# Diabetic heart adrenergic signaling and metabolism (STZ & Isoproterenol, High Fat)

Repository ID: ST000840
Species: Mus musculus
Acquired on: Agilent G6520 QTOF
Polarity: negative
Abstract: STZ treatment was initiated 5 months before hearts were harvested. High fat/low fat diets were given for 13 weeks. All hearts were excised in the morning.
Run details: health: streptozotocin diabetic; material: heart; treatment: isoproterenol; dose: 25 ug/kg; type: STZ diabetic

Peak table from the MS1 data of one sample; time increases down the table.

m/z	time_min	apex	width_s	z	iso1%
520.977	9.61	1.5e3	8	-	-
974.570	9.61	1.1e3	45	-	-
284.945	9.61	9.9e2	22	-	-
446.861	9.61	9.2e2	34	-	-
57.030	9.61	8.7e2	10	-	-
370.941	9.63	2.7e3	17	-	-
375.914	9.63	1.2e3	7	-	-
544.245	9.63	1.2e3	19	-	-
459.975	9.63	9.9e2	23	-	-
145.980	9.63	8.3e2	17	-	-
378.955	9.64	2.7e3	17	-	-
418.947	9.64	1.3e3	15	-	-
484.914	9.64	1.2e3	17	-	-
428.897	9.64	1.0e3	17	-	-
443.111	9.64	1.0e3	48	-	-
431.937	9.64	9.9e2	26	-	-
1159.950	9.64	9.5e2	55	-	-
851.455	9.64	8.5e2	17	-	-
469.922	9.64	8.5e2	20	-	-
388.906	9.66	2.0e3	20	-	-
436.911	9.66	1.9e3	20	-	-
280.222	9.66	1.5e3	152	-	-
517.936	9.66	9.6e2	20	-	-
273.999	9.66	9.3e2	10	-	-
372.944	9.66	8.5e2	12	-	-
805.469	9.66	8.5e2	4	-	-
578.932	9.66	8.4e2	6	-	-
476.904	9.68	1.4e3	16	-	-
256.222	9.68	1.4e3	84	-	-
832.541	9.68	1.2e3	26	-	-
469.929	9.68	9.6e2	8	-	-
479.939	9.68	8.6e2	14	-	-
269.950	9.69	1.9e3	21	-	-
896.558	9.69	1.6e3	74	-	-
229.958	9.69	1.3e3	15	-	-
542.877	9.69	9.4e2	14	-	-
98.945	9.69	8.6e2	30	-	-
375.910	9.71	1.3e3	17	-	-
390.905	9.71	1.1e3	14	-	-
844.497	9.71	1.1e3	14	-	-
494.870	9.71	1.0e3	22	-	-
451.832	9.71	9.9e2	21	-	-
286.955	9.71	9.5e2	22	-	-
376.946	9.71	8.5e2	11	-	-
335.920	9.73	1.8e3	17	-	-
829.472	9.73	1.4e3	45	-	-
546.260	9.73	1.4e3	20	-	-
272.072	9.73	1.1e3	21	-	-
524.276	9.74	3.1e3	18	1	33
204.958	9.74	2.2e3	26	-	-
769.460	9.74	1.4e3	28	-	-
599.207	9.74	1.3e3	29	-	-
138.934	9.74	9.4e2	25	-	-
991.944	9.74	8.7e2	21	-	-
499.838	9.74	8.5e2	12	-	-
223.014	9.74	8.5e2	13	-	-
352.845	9.76	2.5e3	19	-	-
222.919	9.76	1.3e3	19	-	-
392.838	9.76	1.3e3	20	-	-
534.855	9.76	9.5e2	21	-	-
271.089	9.76	9.0e2	8	-	-
801.440	9.76	8.9e2	37	-	-
287.915	9.78	3.3e3	24	-	-
405.136	9.78	2.8e3	49	-	-
162.950	9.78	2.3e3	25	-	-
180.996	9.78	2.1e3	34	-	-
248.881	9.78	2.0e3	23	-	-
289.916	9.78	1.6e3	15	-	-
395.877	9.78	1.1e3	20	-	-
385.866	9.78	9.9e2	16	-	-
433.871	9.78	9.3e2	13	-	-
233.033	9.78	8.7e2	10	-	-
180.916	9.79	3.5e3	27	-	-
294.888	9.79	3.4e3	18	-	-
327.907	9.79	2.1e3	24	-	-
347.873	9.79	1.7e3	22	-	-
410.803	9.79	1.1e3	19	-	-
784.456	9.79	1.0e3	34	-	-
458.809	9.79	8.8e2	21	-	-
228.919	9.81	4.7e3	21	-	-
176.972	9.81	2.9e3	35	-	-
334.881	9.81	1.7e3	16	-	-
329.908	9.81	1.3e3	17	-	-
385.862	9.81	1.2e3	19	-	-
204.901	9.81	1.0e3	19	-	-
832.535	9.81	9.5e2	12	-	-
354.845	9.81	8.8e2	17	-	-
387.869	9.81	8.7e2	14	-	-
238.872	9.83	2.3e3	28	-	-
246.966	9.83	2.3e3	30	-	-
164.968	9.83	1.9e3	26	-	-
400.851	9.83	1.7e3	19	-	-
393.878	9.83	1.6e3	23	-	-
270.928	9.83	1.6e3	23	-	-
166.000	9.83	1.5e3	18	-	-
231.969	9.83	1.3e3	18	-	-
182.913	9.83	1.1e3	27	-	-
865.546	9.83	9.1e2	76	-	-
198.952	9.84	1.9e3	32	-	-
251.018	9.84	1.2e3	15	-	-
208.010	9.84	1.1e3	15	-	-
820.537	9.84	8.8e2	41	-	-
434.905	9.84	8.7e2	23	-	-
453.836	9.84	8.6e2	18	-	-
286.876	9.86	3.1e3	22	-	-
428.893	9.86	8.9e2	10	-	-
116.960	9.88	3.5e3	45	-	-
304.841	9.88	2.5e3	24	-	-
161.983	9.88	2.1e3	24	-	-
306.837	9.88	1.6e3	23	-	-
344.833	9.88	1.4e3	20	-	-
329.913	9.88	1.0e3	12	-	-
345.873	9.89	2.1e3	23	-	-
240.868	9.89	1.6e3	29	-	-
298.825	9.89	8.6e2	23	-	-
156.947	9.91	1.6e3	11	-	-
364.797	9.91	9.4e2	23	-	-
198.949	9.93	1.3e3	11	-	-
133.041	9.93	1.3e3	19	-	-
154.936	9.93	1.0e3	36	-	-
210.974	9.93	1.0e3	17	-	-
285.083	9.93	8.8e2	12	-	-
832.535	9.93	8.7e2	36	-	-
176.033	9.94	4.6e3	27	-	-
198.881	9.94	3.5e3	31	-	-
153.018	9.94	3.4e3	21	-	-
74.019	9.94	1.2e3	20	-	-
362.799	9.94	1.1e3	14	-	-
233.991	9.94	1.1e3	25	-	-
288.874	9.94	1.0e3	13	-	-
520.245	9.94	8.5e2	14	-	-
223.020	9.96	9.4e2	6	-	-
422.757	9.96	8.6e2	16	-	-
222.923	9.98	9.9e2	17	-	-
177.033	9.98	9.5e2	15	-	-
769.469	9.98	8.6e2	17	-	-
301.044	9.99	1.2e3	24	-	-
991.930	9.99	9.7e2	12	-	-
137.027	9.99	8.7e2	11	-	-
635.183	10.01	1.4e3	83	-	-
443.107	10.01	1.1e3	11	-	-
258.834	10.03	3.3e3	26	-	-
256.837	10.03	3.1e3	27	-	-
765.507	10.03	9.9e2	20	-	-
118.961	10.03	9.8e2	37	-	-
200.877	10.04	2.5e3	30	-	-
248.958	10.04	1.1e3	77	-	-
241.912	10.06	1.0e3	18	-	-
146.057	10.06	9.8e2	9	-	-
188.993	10.08	3.0e3	21	-	-
833.496	10.08	2.2e3	19	-	-
233.988	10.08	1.2e3	8	-	-
330.959	10.08	8.5e2	16	-	-
113.028	10.09	3.4e3	24	-	-
846.458	10.09	1.5e3	11	-	-
190.992	10.09	1.4e3	17	-	-
316.790	10.09	1.4e3	20	-	-
114.013	10.11	2.2e3	29	-	-
248.824	10.11	1.3e3	25	-	-
260.831	10.11	1.0e3	24	-	-
124.099	10.11	1.0e3	15	-	-
223.024	10.11	8.9e2	7	-	-
670.556	10.11	8.5e2	83	-	-
314.793	10.13	1.1e3	19	-	-
152.927	10.14	1.1e3	38	-	-
252.818	10.14	8.9e2	31	-	-
269.964	10.14	8.8e2	17	-	-
155.055	10.16	3.3e3	30	-	-
357.821	10.16	1.9e3	24	-	-
805.458	10.16	1.2e3	43	-	-
239.911	10.16	9.2e2	25	-	-
299.866	10.18	8.5e2	28	-	-
214.024	10.19	2.5e3	13	-	-
959.938	10.19	1.5e3	49	-	-
355.825	10.19	1.4e3	30	-	-
195.800	10.19	1.0e3	28	-	-
297.868	10.19	1.0e3	24	-	-
795.539	10.19	9.4e2	10	-	-
519.089	10.19	9.3e2	44	-	-
110.064	10.21	1.4e3	37	-	-
872.528	10.23	1.5e3	25	-	-
137.026	10.23	9.2e2	28	-	-
271.987	10.23	8.7e2	11	-	-
295.067	10.24	4.8e3	10	-	-
181.998	10.24	3.9e3	16	-	-
628.518	10.24	1.6e3	78	1	48
820.536	10.24	1.0e3	12	-	-
764.485	10.26	3.5e3	223	-	-
833.489	10.26	3.0e3	34	1	44
250.821	10.26	1.9e3	35	-	-
797.505	10.26	1.9e3	28	1	61
442.116	10.26	1.4e3	28	-	-
360.110	10.26	1.3e3	9	-	-
197.797	10.26	9.4e2	33	-	-
884.501	10.26	8.6e2	33	-	-
214.031	10.28	2.8e3	9	-	-
859.501	10.28	2.7e3	33	1	64
794.531	10.29	1.9e3	97	-	-
819.544	10.29	1.4e3	86	-	-
296.071	10.29	1.0e3	11	-	-
359.821	10.29	9.2e2	28	-	-
208.832	10.31	1.6e3	18	-	-
325.016	10.31	9.4e2	12	-	-
247.028	10.32	2.2e3	23	-	-
650.438	10.32	1.0e3	14	-	-
212.826	10.32	8.5e2	17	-	-
209.012	10.34	2.1e3	10	-	-
851.460	10.34	1.2e3	43	-	-
367.225	10.34	1.1e3	19	-	-
823.466	10.34	9.7e2	10	-	-
878.405	10.34	9.1e2	10	1	75
651.430	10.34	8.7e2	14	-	-
239.910	10.34	8.5e2	6	-	-
421.207	10.36	2.2e3	37	-	-
135.022	10.36	1.9e3	10	-	-
765.524	10.36	1.8e3	30	1	48
988.445	10.36	1.0e3	22	-	-
163.014	10.36	9.4e2	15	-	-
772.496	10.36	8.7e2	23	-	-
926.486	10.37	3.7e3	27	1	60
258.906	10.37	2.2e3	13	-	-
443.113	10.37	1.8e3	32	1	37
442.657	10.37	1.7e3	14	-	-
444.655	10.37	1.7e3	17	-	-
502.610	10.37	1.6e3	15	-	-
984.442	10.37	1.6e3	23	1	66
560.568	10.37	1.5e3	14	-	-
208.921	10.37	1.5e3	11	-	-
504.609	10.37	1.4e3	14	-	-
312.894	10.37	1.2e3	11	-	-
324.746	10.37	1.2e3	16	-	-
249.025	10.37	1.2e3	27	-	-
1044.398	10.37	1.1e3	19	-	-
132.911	10.37	1.1e3	31	-	-
96.915	10.37	9.8e2	25	-	-
651.436	10.37	8.8e2	20	-	-
134.887	10.39	4.5e3	34	-	-
336.077	10.39	2.2e3	9	-	-
649.433	10.39	1.9e3	19	-	-
446.652	10.39	1.2e3	17	-	-
274.042	10.39	1.2e3	8	-	-
174.072	10.39	1.0e3	13	-	-
325.020	10.39	9.9e2	6	-	-
848.457	10.39	9.7e2	20	-	-
335.076	10.39	9.6e2	10	-	-
198.944	10.39	9.5e2	17	-	-
991.917	10.39	8.5e2	70	-	-
150.876	10.41	4.4e3	23	-	-
152.873	10.41	4.2e3	25	-	-
820.438	10.41	3.5e3	30	1	57
215.022	10.41	2.6e3	18	-	-
326.743	10.41	2.1e3	16	-	-
210.830	10.41	1.9e3	19	-	-
328.741	10.41	1.8e3	15	-	-
127.037	10.41	1.7e3	12	-	-
500.613	10.41	1.5e3	15	-	-
245.100	10.41	1.2e3	11	-	-
187.098	10.41	1.2e3	12	-	-
386.697	10.41	1.2e3	13	-	-
297.047	10.41	1.1e3	7	-	-
878.395	10.41	1.0e3	8	-	-
217.018	10.41	9.6e2	15	-	-
217.105	10.41	9.2e2	9	-	-
703.465	10.41	8.6e2	12	-	-
135.885	10.41	8.4e2	23	-	-
208.054	10.41	8.4e2	8	-	-
768.507	10.41	8.3e2	23	-	-
272.780	10.42	2.2e3	9	-	-
160.051	10.42	2.0e3	7	-	-
395.082	10.42	2.0e3	14	-	-
154.870	10.42	1.7e3	28	-	-
562.565	10.42	1.3e3	13	-	-
775.508	10.42	1.1e3	33	-	-
384.700	10.42	9.4e2	16	-	-
196.024	10.42	8.7e2	10	-	-
1042.400	10.42	8.5e2	24	-	-
441.113	10.44	3.6e3	39	-	-
195.032	10.44	2.8e3	15	-	-
283.054	10.44	2.8e3	16	-	-
186.101	10.44	2.6e3	7	-	-
844.524	10.44	2.2e3	29	-	-
254.022	10.44	1.9e3	8	-	-
136.883	10.44	1.8e3	20	-	-
469.081	10.44	1.5e3	19	-	-
304.082	10.44	1.3e3	9	-	-
232.911	10.44	1.1e3	16	-	-
144.038	10.44	1.1e3	5	-	-
202.098	10.44	1.1e3	10	-	-
196.020	10.44	1.0e3	10	-	-
795.528	10.44	9.9e2	32	-	-
164.028	10.44	9.8e2	10	-	-
880.392	10.44	9.2e2	26	-	-
225.074	10.44	9.1e2	9	-	-
818.543	10.46	2.4e3	89	-	-
253.035	10.46	1.3e3	8	-	-
270.961	10.47	2.6e3	8	-	-
890.514	10.47	9.5e2	62	1	69
269.963	10.49	1.3e3	7	-	-
256.838	10.51	3.9e3	26	-	-
258.834	10.51	3.0e3	22	-	-
200.878	10.51	2.4e3	28	-	-
243.054	10.51	1.3e3	10	-	-
819.556	10.51	1.1e3	11	-	-
298.826	10.51	9.3e2	18	-	-
309.070	10.51	8.5e2	8	-	-
198.881	10.52	3.2e3	33	-	-
167.031	10.52	1.8e3	8	-	-
180.995	10.52	1.3e3	9	-	-
422.753	10.52	1.1e3	7	-	-
180.916	10.54	3.3e3	50	-	-
344.834	10.54	1.6e3	21	-	-
400.849	10.54	1.3e3	10	-	-
503.153	10.54	1.3e3	10	1	44
154.934	10.54	1.2e3	41	-	-
404.787	10.54	1.0e3	14	-	-
352.846	10.56	2.5e3	26	-	-
294.889	10.56	2.2e3	30	-	-
248.881	10.56	2.0e3	28	-	-
162.950	10.56	1.6e3	43	-	-
410.803	10.56	1.5e3	15	-	-
214.942	10.56	1.2e3	5	-	-
346.832	10.56	1.1e3	22	-	-
288.873	10.56	9.9e2	25	-	-
233.032	10.56	8.5e2	6	-	-
228.919	10.57	3.4e3	44	-	-
216.959	10.57	3.3e3	17	-	-
306.839	10.57	1.7e3	28	-	-
392.838	10.57	1.2e3	26	-	-
458.808	10.57	9.7e2	24	-	-
190.983	10.59	1.8e3	15	-	-
334.881	10.59	1.4e3	12	-	-
236.012	10.59	1.2e3	18	-	-
412.799	10.59	9.7e2	25	-	-
364.796	10.59	9.5e2	21	-	-
516.764	10.59	8.9e2	23	-	-
468.761	10.59	8.7e2	28	-	-
150.989	10.61	3.3e3	15	-	-
304.842	10.61	2.5e3	31	-	-
240.868	10.61	1.8e3	11	-	-
221.997	10.61	1.4e3	17	-	-
354.843	10.61	9.5e2	23	-	-
417.100	10.61	8.9e2	12	-	-
286.877	10.62	2.8e3	31	-	-
238.872	10.62	2.5e3	37	-	-
143.043	10.62	1.7e3	14	-	-
256.948	10.62	1.1e3	15	-	-
765.514	10.62	8.5e2	11	-	-
306.987	10.62	8.3e2	12	-	-
222.000	10.64	1.6e3	12	-	-
182.913	10.64	1.4e3	32	-	-
172.012	10.64	1.2e3	16	-	-
874.492	10.64	1.2e3	15	-	-
923.586	10.66	4.4e3	15	1	37
87.002	10.66	4.2e3	16	-	-
168.954	10.66	2.3e3	13	-	-
244.988	10.66	1.8e3	12	-	-
144.959	10.66	1.4e3	14	-	-
362.799	10.66	1.3e3	14	-	-
271.989	10.66	8.9e2	8	-	-
293.020	10.67	3.8e3	9	-	-
208.947	10.67	1.9e3	17	-	-
983.955	10.67	1.1e3	9	-	-
280.964	10.67	1.1e3	7	-	-
166.944	10.67	1.1e3	8	-	-
860.482	10.67	9.3e2	23	-	-
397.057	10.67	8.6e2	9	-	-
212.013	10.67	8.5e2	6	-	-
130.043	10.69	1.5e3	10	-	-
232.989	10.69	1.1e3	24	-	-
260.830	10.69	8.5e2	18	-	-
898.582	10.69	8.4e2	16	1	66
167.007	10.71	2.5e3	6	-	-
166.940	10.71	1.3e3	15	-	-
135.035	10.71	1.0e3	14	-	-
296.830	10.71	8.4e2	21	-	-
240.870	10.72	1.7e3	38	-	-
117.016	10.72	1.1e3	17	-	-
185.032	10.74	1.4e3	9	-	-
362.802	10.74	1.2e3	17	-	-
214.944	10.74	1.1e3	10	-	-
125.011	10.76	1.4e3	9	-	-
81.026	10.76	8.7e2	8	-	-
217.041	10.77	2.0e3	9	-	-
1024.005	10.77	1.7e3	9	-	-
270.962	10.77	1.4e3	11	-	-
278.058	10.77	1.0e3	4	-	-
279.054	10.79	2.8e3	7	-	-
286.048	10.79	2.0e3	7	-	-
137.026	10.79	1.5e3	10	-	-
222.921	10.79	8.5e2	16	-	-
231.055	10.79	8.3e2	12	-	-
180.997	10.81	1.4e3	20	-	-
845.511	10.81	1.2e3	45	-	-
400.851	10.81	1.0e3	27	-	-
765.508	10.81	9.4e2	8	-	-
383.097	10.82	3.4e3	20	-	-
134.038	10.82	1.3e3	24	-	-
268.072	10.82	1.1e3	18	-	-
204.957	10.82	1.1e3	26	-	-
174.007	10.84	3.9e3	9	-	-
